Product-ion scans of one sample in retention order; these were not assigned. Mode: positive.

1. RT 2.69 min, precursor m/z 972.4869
M/Z|I
637.308|100
654.336|26
972.485|24
581.244|15

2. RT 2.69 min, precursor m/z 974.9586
M/Z|I
637.307|100
659.291|82
974.961|77
581.245|16
654.335|13
639.317|5
638.313|4

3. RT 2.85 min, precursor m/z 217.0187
M/Z|I
217.019|100
158.011|8
173.080|1

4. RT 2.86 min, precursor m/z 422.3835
M/Z|I
319.286|100
422.385|33
405.363|28
151.099|26
89.064|15
116.971|14
195.036|12
301.276|7
133.085|7
213.226|5
71.088|5

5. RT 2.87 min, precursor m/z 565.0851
M/Z|I
371.055|100
195.035|30
329.009|15
565.083|6
310.995|6

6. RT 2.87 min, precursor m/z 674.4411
M/Z|I
674.443|100
616.180|51
184.074|20
614.184|7
557.168|5

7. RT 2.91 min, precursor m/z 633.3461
M/Z|I
633.345|100
571.182|61
498.152|46
616.179|34
615.172|20
555.149|16
556.155|14
560.151|11
59.064|8
573.158|7
618.158|6
542.144|5
605.184|5
557.175|3

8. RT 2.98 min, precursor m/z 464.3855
M/Z|I
464.387|100
59.064|20
195.035|12
429.317|9
429.091|6
59.074|4
223.065|4
224.061|3
296.177|3
116.972|2
447.099|2
59.084|2
196.041|2
208.033|1
423.316|1

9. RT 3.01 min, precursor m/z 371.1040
M/Z|I
195.036|100
116.969|51
329.007|30
268.951|12
310.997|11
355.070|7
353.047|7
267.001|7
184.858|4
134.978|4

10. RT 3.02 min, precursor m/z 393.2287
M/Z|I
149.024|100
393.226|30
376.262|27
195.036|18
167.036|13
279.161|12
116.968|10
261.149|9
310.165|5
151.032|5
232.979|5
71.086|4
199.139|4

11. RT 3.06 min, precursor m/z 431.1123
M/Z|I
237.083|100
195.036|67
116.968|18
431.114|6
134.979|5

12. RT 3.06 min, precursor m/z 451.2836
M/Z|I
195.036|100
390.977|96
59.065|86
451.282|75
304.861|43
214.959|42
369.260|25
146.874|16
127.087|5

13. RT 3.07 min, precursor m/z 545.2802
M/Z|I
435.171|100
545.277|35
229.002|33
183.041|14
379.111|4

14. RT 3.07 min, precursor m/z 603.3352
M/Z|I
603.333|100
435.165|17
541.234|10
229.003|8
195.039|8
545.289|6
543.145|6
543.172|6
183.046|5
59.061|5
543.023|4
429.375|4
59.069|3
59.076|2
518.297|2
116.970|2
435.187|2

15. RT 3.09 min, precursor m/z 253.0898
M/Z|I
195.037|100
116.969|74
59.064|41
253.090|8
134.978|6

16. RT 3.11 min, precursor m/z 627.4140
M/Z|I
219.175|100
627.413|44
433.252|16
567.323|7

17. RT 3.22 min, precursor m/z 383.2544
M/Z|I
323.227|100
383.257|45
341.235|9

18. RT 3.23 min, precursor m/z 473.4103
M/Z|I
473.412|100
455.405|39
189.103|13
195.035|10
279.091|6
310.210|5
237.080|5
309.208|3
116.970|3
430.325|2
420.231|2

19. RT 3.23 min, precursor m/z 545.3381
M/Z|I
545.337|100
201.045|86
351.307|17
219.056|8
140.987|4

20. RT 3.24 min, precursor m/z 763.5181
M/Z|I
763.519|100
727.542|26
309.212|16
653.503|14
635.491|12
401.258|9
383.249|9
419.225|7
690.464|3
327.219|2
475.294|2
705.468|2
309.235|2
579.453|1
569.308|1

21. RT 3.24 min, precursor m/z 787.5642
M/Z|I
787.565|100
443.269|93
727.542|41
309.211|24
653.508|10
635.490|8
383.246|7
401.254|7
705.464|4

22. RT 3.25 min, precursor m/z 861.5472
M/Z|I
861.553|100
577.278|70
503.240|29
517.256|13
325.031|10
232.985|7
801.471|4
801.421|4

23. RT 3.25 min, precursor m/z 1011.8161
M/Z|I
1011.816|100
667.521|82
727.544|8

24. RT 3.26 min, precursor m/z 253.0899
M/Z|I
195.037|100
116.969|74
59.064|42
253.090|9
134.979|5

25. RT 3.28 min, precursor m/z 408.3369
M/Z|I
250.179|100
307.250|83
221.176|79
362.305|35
408.339|22
266.171|16
81.020|15
248.167|12
367.304|9
266.188|8
94.028|8
348.280|8
192.136|7
249.171|7
133.096|7
164.128|6
367.280|6
220.168|5

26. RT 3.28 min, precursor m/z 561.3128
M/Z|I
217.018|100
501.281|80
561.320|76
501.259|43
184.074|35
305.231|34
520.285|19
399.175|15
520.149|12
520.265|12
519.316|12
277.045|8
195.038|8

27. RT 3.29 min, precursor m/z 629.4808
M/Z|I
629.481|100
457.286|7
515.336|6
569.271|3
466.328|1

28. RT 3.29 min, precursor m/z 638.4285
M/Z|I
638.428|100
518.260|38
59.064|26
578.278|14
59.075|9
504.249|7
578.228|4
195.037|3
578.315|2
526.176|2

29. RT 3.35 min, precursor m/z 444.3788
M/Z|I
444.378|100
59.065|43
324.234|42
384.258|21
184.074|15
250.186|10
399.261|8
250.156|8
321.980|7
250.102|6
426.307|6
340.013|6
217.983|5
195.034|4
185.115|3
164.073|3
385.221|2
323.223|2

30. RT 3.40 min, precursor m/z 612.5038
M/Z|I
612.506|100
595.481|43
457.011|21
133.087|4
355.071|2

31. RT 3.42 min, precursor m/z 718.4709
M/Z|I
184.073|100
524.377|52
603.531|30
506.360|23
658.267|9
614.186|8
716.229|7
281.124|5

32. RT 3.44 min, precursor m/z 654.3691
M/Z|I
637.338|100
654.371|14
581.279|12
353.187|6

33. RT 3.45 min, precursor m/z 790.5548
M/Z|I
790.562|100
772.555|24
184.074|20
605.552|7
788.040|1

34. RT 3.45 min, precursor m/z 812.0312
M/Z|I
618.008|100
618.186|38
812.041|33
617.182|17
441.983|12
616.183|7
616.057|6

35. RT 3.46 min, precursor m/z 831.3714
M/Z|I
831.376|100
619.009|32
195.037|22
637.340|19
813.052|17
618.010|14
637.174|10
442.986|7
441.990|7
581.282|6
621.037|3
813.029|3
770.985|2
771.216|2
635.179|2
617.984|2
813.016|2
813.125|2

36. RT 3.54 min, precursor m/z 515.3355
M/Z|I
515.338|100
471.346|42
453.334|16
455.322|7
231.100|7
348.961|4
453.370|4
394.981|3
454.958|3
497.081|3
513.707|2
237.084|2
195.037|2
394.953|2
303.277|2

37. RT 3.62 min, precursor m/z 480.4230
M/Z|I
463.400|100
480.429|70
286.312|34
281.052|20
89.062|16
195.037|13
418.368|11
239.165|10
239.149|9
422.242|8
419.374|8
231.197|8
133.081|8
59.064|6
444.391|6

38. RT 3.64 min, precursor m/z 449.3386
M/Z|I
195.036|100
255.003|95
59.064|67
431.046|58
431.014|46
372.977|42
388.970|38
116.967|30
430.987|26
244.815|19
59.076|14
212.949|13
406.992|12
405.167|12
329.027|11
255.178|10
184.072|8
59.090|7

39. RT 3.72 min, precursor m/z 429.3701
M/Z|I
371.056|100
165.091|62
195.036|39
235.067|20
237.091|12
156.997|10
205.143|7
193.020|7
116.972|4

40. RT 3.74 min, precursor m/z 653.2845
M/Z|I
653.285|100
597.221|30
541.164|15
329.101|3
409.065|3
485.099|2

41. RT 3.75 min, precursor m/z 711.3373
M/Z|I
711.337|100
59.064|11
616.177|5
709.076|2
427.013|2
622.001|1

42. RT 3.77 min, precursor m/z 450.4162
M/Z|I
347.318|100
450.416|43
151.097|26
433.390|24
89.062|6
432.022|6
256.165|6
195.037|5
133.087|4

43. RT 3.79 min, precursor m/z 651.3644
M/Z|I
651.356|100
353.185|17
615.172|11
542.150|10
595.300|9
195.037|8
591.302|8
615.202|7
633.168|7
297.126|5
539.232|4
595.257|4
165.033|3
592.135|3
591.095|3
483.120|2
189.163|2
299.133|1

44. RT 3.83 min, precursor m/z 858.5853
M/Z|I
858.588|100
840.579|13
184.074|10
855.899|2
822.552|2
798.266|1
798.551|1

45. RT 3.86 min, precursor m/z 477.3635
M/Z|I
435.169|100
229.008|70
183.042|45
195.037|37
379.354|25
165.032|22
459.364|22
379.119|16
417.162|15
460.293|14
445.369|14
209.114|12
305.034|12
435.203|10
375.326|10
305.218|9
153.063|6
83.059|6

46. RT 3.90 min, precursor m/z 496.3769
M/Z|I
496.373|100
184.074|25
478.362|14
453.333|13
461.365|6
478.332|5
104.108|4
62.066|3
453.363|3
479.370|3
419.350|3
153.059|3
258.111|2
436.008|2
494.781|2
375.930|2
355.359|2
124.997|2

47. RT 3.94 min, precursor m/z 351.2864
M/Z|I
351.285|100
333.317|29
232.985|20
195.036|13
157.096|12
268.137|11
149.022|10
315.305|9
309.192|9
127.087|9
109.103|7
333.251|7
116.970|6
197.133|6
309.134|5
291.128|5
121.103|4
196.149|4

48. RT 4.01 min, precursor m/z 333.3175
M/Z|I
333.318|100
250.117|11
119.087|9
237.084|8
177.173|5
315.305|3
139.120|2

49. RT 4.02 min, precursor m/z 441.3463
M/Z|I
441.348|100
304.293|91
303.304|90
320.968|62
381.023|17
70.077|7

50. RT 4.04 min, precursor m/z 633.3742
M/Z|I
195.036|100
571.180|47
498.152|34
616.180|31
615.162|21
116.966|13
618.158|11
556.153|9
555.144|8
560.135|6
573.143|6

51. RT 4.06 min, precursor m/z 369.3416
M/Z|I
85.067|100
313.289|73
147.114|50
141.067|49
102.096|47
226.147|47
219.211|46
195.033|43
195.045|43
187.145|42
175.153|27
95.085|25
135.135|24
59.061|16
83.084|9

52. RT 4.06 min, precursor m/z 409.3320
M/Z|I
409.330|100
195.036|31
149.023|21
167.036|12
150.026|11
392.288|9
390.965|4
391.378|3
330.989|3
308.104|3
116.967|3
168.040|3
223.141|3
304.861|2
146.874|2
59.065|2
58.078|2
134.980|2

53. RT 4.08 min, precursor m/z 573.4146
M/Z|I
195.037|100
573.417|96
59.062|22
59.068|13
513.192|13
513.323|13
217.023|8
195.066|8
513.230|6
116.969|6
59.075|5
453.183|5

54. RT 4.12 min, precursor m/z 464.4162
M/Z|I
446.391|100
429.368|49
177.088|15
166.088|13
167.091|11
204.110|11
203.107|10
191.110|10
205.113|7
195.033|7
175.101|7
168.093|7
447.405|5
178.095|5
116.972|5
444.384|4
152.080|4
418.376|4

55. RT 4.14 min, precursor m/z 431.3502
M/Z|I
237.083|100
195.037|66
116.968|21
431.356|15
134.979|5

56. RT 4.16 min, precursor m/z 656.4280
M/Z|I
195.036|100
462.396|79
656.424|70
444.385|41
639.322|10
116.969|9
591.383|6
583.248|6
638.168|5
433.372|4
427.364|4

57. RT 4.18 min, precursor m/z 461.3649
M/Z|I
461.367|100
419.351|38
401.341|23
195.036|13
443.349|11
383.334|11
173.096|9
159.116|6
153.053|5
443.374|5
443.339|5
401.424|4
137.059|3
187.110|3
191.106|3
71.088|3
443.399|3
401.370|3

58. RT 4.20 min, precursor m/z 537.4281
M/Z|I
537.429|100
195.032|28
59.063|17
282.044|10
416.037|8
391.345|8
375.292|8
116.968|7
479.373|6
135.120|5
519.391|4
504.103|4
502.403|4
433.353|4
59.078|4
238.996|3
435.297|2
108.032|2

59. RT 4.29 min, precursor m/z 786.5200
M/Z|I
786.517|100
184.073|16
601.523|12
768.547|8
59.065|7
784.005|2
601.550|2
568.339|2
726.411|2
645.507|2
616.208|1
768.525|1
601.484|1
591.966|1
350.178|1
195.034|1
768.485|1
766.090|1

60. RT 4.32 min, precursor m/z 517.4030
M/Z|I
517.397|100
165.091|66
429.369|17
195.033|8
397.045|5
232.980|5
205.128|4
279.099|4
383.074|4
323.171|4
457.298|3
413.051|3

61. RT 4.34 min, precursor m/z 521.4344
M/Z|I
521.435|100
195.035|52
461.364|30
443.360|23
283.045|20
196.039|18
223.066|17
281.050|16
503.321|13
59.063|13
207.028|9
503.429|8
503.090|8
59.072|7
116.966|7
327.246|6
184.070|6
503.449|6

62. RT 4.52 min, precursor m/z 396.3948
M/Z|I
59.063|100
396.400|22
149.024|19
338.344|9
379.218|5
295.181|5
101.060|5
84.081|4

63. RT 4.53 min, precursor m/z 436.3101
M/Z|I
436.311|100
376.291|53
376.308|17
195.036|11
153.053|6
418.365|6
394.299|4
125.063|4
338.247|4
333.250|4
153.058|3
335.044|2
309.210|2

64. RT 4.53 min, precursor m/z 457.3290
M/Z|I
457.327|100
396.994|17
361.337|8

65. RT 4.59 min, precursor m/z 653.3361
M/Z|I
653.337|100
447.169|24
615.172|15
597.139|7
597.227|7
439.141|6
447.180|5
651.259|4
391.105|3
353.183|3
597.124|3
241.049|3
542.161|3
495.208|3
615.198|1
592.934|1
447.190|1
445.040|1

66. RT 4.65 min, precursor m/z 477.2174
M/Z|I
417.160|100
335.178|46
361.098|37
279.115|27
271.206|18
223.052|15
305.036|14
215.143|12

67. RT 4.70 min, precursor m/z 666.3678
M/Z|I
621.313|100
666.371|94
509.186|14
565.250|9

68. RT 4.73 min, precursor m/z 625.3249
M/Z|I
625.323|100
565.248|67
509.187|26
513.197|13
569.259|11
512.195|9
223.052|7
453.126|7
568.254|7
335.179|5
279.115|5
225.056|4
456.139|4
457.132|4
511.195|4
338.187|3
271.203|3

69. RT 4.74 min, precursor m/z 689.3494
M/Z|I
689.354|100
69.047|21
621.316|17
629.323|6
629.345|1

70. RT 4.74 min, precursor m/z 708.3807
M/Z|I
708.380|100
621.311|16
88.077|10
509.187|6
622.300|1
565.229|1
706.124|1
706.158|1
87.064|1

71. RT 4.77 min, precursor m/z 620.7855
M/Z|I
509.186|100
565.249|97
335.180|27
453.124|25
271.207|17
279.116|15
223.051|10
433.158|8
215.146|6
213.164|4
397.060|4

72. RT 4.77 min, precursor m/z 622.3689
M/Z|I
510.191|100
566.253|75
509.187|41
454.128|32
223.053|20
336.182|19
453.124|19
279.116|18
280.119|15
335.178|15
565.249|15
272.210|14
224.056|11
271.207|10
434.159|10
620.343|7
433.155|7
398.065|6

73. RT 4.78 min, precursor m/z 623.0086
M/Z|I
510.191|100
566.253|61
509.186|31
454.127|29
223.052|23
453.125|20
224.057|17
279.116|16
336.182|15
280.119|14
511.194|12
335.179|11
272.211|11
434.161|10
398.062|9
565.253|9
567.251|9
271.209|9

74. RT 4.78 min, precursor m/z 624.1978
M/Z|I
512.195|100
511.192|81
568.261|73
567.257|58
455.138|24
281.122|17
223.051|15
280.120|14
224.051|13
435.162|12
456.127|12
510.191|12
273.214|12
279.114|10
272.208|9
436.163|9
511.219|9
226.065|8

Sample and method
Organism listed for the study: Homo sapiens/Rattus norvegicus
Method: QTOF positive mode
Data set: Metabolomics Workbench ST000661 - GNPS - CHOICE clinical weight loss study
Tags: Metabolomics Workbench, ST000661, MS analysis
